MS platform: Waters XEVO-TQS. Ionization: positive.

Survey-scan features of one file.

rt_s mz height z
569 282.435 2.0e7 -
570 281.922 2.0e7 -
571 282.178 2.5e7 -
572 282.242 2.3e7 -
583 80.976 2.3e7 -
583 281.858 2.0e7 -
584 80.656 2.1e7 -
597 282.114 2.3e7 -
600 532.329 3.2e7 -
600 532.713 2.2e7 -
601 532.265 3.2e7 -
601 532.649 2.3e7 -
607 531.881 2.3e7 -
608 532.201 3.5e7 -
608 532.393 3.4e7 -
608 532.585 2.7e7 -
609 532.521 2.8e7 -
609 120.745 2.0e7 -
612 532.073 3.2e7 -
613 532.009 2.8e7 -
614 532.137 3.4e7 -
615 531.945 2.4e7 -
616 532.457 3.2e7 -
619 213.791 2.1e7 -
620 778.294 2.7e7 -
623 56.960 2.1e7 -
636 778.742 2.1e7 -
643 471.315 3.5e7 -
644 471.187 3.4e7 -
644 471.379 3.3e7 -
644 470.995 3.0e7 -
644 470.803 2.1e7 -
645 488.474 4.2e7 -
645 470.867 2.6e7 -
646 488.153 4.5e7 -
646 471.123 3.3e7 -
647 471.571 2.6e7 -
648 488.410 4.2e7 -
648 471.507 3.0e7 -
648 471.635 2.5e7 -
